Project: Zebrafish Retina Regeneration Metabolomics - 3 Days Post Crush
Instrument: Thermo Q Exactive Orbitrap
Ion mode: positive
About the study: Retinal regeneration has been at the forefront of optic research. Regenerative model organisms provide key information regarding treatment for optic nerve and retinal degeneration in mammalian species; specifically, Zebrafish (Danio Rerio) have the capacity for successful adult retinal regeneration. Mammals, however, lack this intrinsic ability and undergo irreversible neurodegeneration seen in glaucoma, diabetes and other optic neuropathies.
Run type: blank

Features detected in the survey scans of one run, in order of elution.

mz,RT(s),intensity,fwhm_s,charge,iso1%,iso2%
166.086,414,2.8e4,13,-,-,-
305.858,415,4.9e4,42,-,-,-
320.884,415,4.9e4,13,-,-,-
254.899,415,4.4e4,18,-,-,-
242.907,415,3.6e4,16,-,-,-
284.859,415,2.8e4,8,-,-,-
99.044,415,2.7e4,20,-,-,-
393.291,415,2.7e4,7,-,-,-
269.174,415,2.7e4,6,-,-,-
88.040,415,2.3e4,13,-,-,-
300.201,415,2.2e4,8,-,-,-
81.045,416,2.3e4,12,-,-,-
120.048,416,2.3e4,13,-,-,-
251.128,417,3.3e4,34,-,-,-
334.928,417,3.3e4,14,-,-,-
352.876,417,3.0e4,7,-,-,-
165.127,417,2.5e4,21,-,-,-
347.884,418,3.3e4,13,-,-,-
186.074,418,2.6e4,5,-,-,-
426.829,419,3.2e4,9,-,-,-
357.829,419,2.8e4,12,-,-,-
462.806,420,2.8e4,5,-,-,-
420.812,420,2.6e4,5,-,-,-
102.055,420,2.6e4,40,-,-,-
244.911,421,3.4e4,14,-,-,-
115.088,421,2.7e4,7,-,-,-
183.975,423,5.5e4,43,-,-,-
352.055,423,4.4e4,5,-,-,-
136.062,423,4.0e4,76,-,-,-
644.765,423,2.7e4,7,-,-,-
428.036,423,2.7e4,5,-,-,-
518.789,424,4.3e4,24,-,-,-
253.008,424,3.6e4,12,-,-,-
141.127,424,3.2e4,47,-,-,-
143.070,424,2.6e4,21,-,-,-
187.096,424,2.5e4,31,-,-,-
384.870,425,3.0e4,14,-,-,-
179.064,425,2.7e4,19,-,-,-
300.891,426,5.5e4,24,-,-,-
152.082,426,4.9e4,476,-,-,-
322.873,427,4.9e4,22,-,-,-
147.076,427,3.7e4,13,-,-,-
204.123,427,2.9e4,32,-,-,-
198.087,427,2.8e4,10,-,-,-
384.814,427,2.5e4,6,-,-,-
350.895,428,5.1e4,17,-,-,-
234.908,428,3.4e4,15,-,-,-
310.113,428,3.2e4,65,-,-,-
522.799,428,3.0e4,8,-,-,-
500.817,428,2.9e4,12,-,-,-
430.862,429,5.2e4,16,-,-,-
144.952,429,4.2e4,42,-,-,-
97.065,429,3.1e4,6,-,-,-
172.133,429,2.9e4,122,-,-,-
118.095,429,2.7e4,17,-,-,-
594.784,430,4.4e4,15,-,-,-
264.911,430,4.0e4,22,-,-,-
324.877,430,4.0e4,46,-,-,-
736.725,430,3.8e4,10,-,-,-
572.802,430,3.6e4,8,-,-,-
293.945,430,3.1e4,9,-,-,-
634.739,430,3.1e4,12,-,-,-
162.058,430,2.7e4,16,-,-,-
227.164,430,2.4e4,8,-,-,-
157.061,431,5.2e4,26,-,-,-
297.916,431,4.5e4,55,-,-,-
134.081,431,4.2e4,138,-,-,-
192.138,431,3.0e4,65,-,-,-
274.990,431,2.8e4,10,-,-,-
88.040,431,2.8e4,12,-,-,-
186.149,431,2.7e4,15,-,-,-
110.060,431,2.7e4,12,-,-,-
193.107,431,2.6e4,42,-,-,-
268.891,431,2.5e4,9,-,-,-
115.088,431,2.5e4,7,-,-,-
332.095,432,5.0e4,119,-,-,-
490.798,432,4.2e4,15,-,-,-
161.107,432,3.3e4,84,-,-,-
137.096,432,3.0e4,48,-,-,-
358.201,433,3.9e4,162,-,-,-
160.097,433,2.7e4,38,-,-,-
348.857,434,4.2e4,18,-,-,-
252.144,434,3.8e4,4,-,-,-
139.050,434,2.8e4,8,-,-,-
276.858,434,2.7e4,18,-,-,-
632.739,435,4.6e4,20,-,-,-
314.855,435,3.5e4,27,-,-,-
292.873,435,3.1e4,27,-,-,-
296.844,435,3.1e4,17,-,-,-
428.036,435,3.1e4,19,-,-,-
238.952,435,2.7e4,12,-,-,-
346.859,436,5.3e4,72,-,-,-
205.138,436,4.6e4,273,-,-,-
534.762,436,3.1e4,13,-,-,-
128.071,437,4.1e4,240,-,-,-
306.300,437,2.6e4,6,-,-,-
278.872,438,3.8e4,68,-,-,-
145.985,438,3.7e4,207,-,-,-
238.907,438,3.0e4,30,-,-,-
140.996,439,5.3e4,34,-,-,-
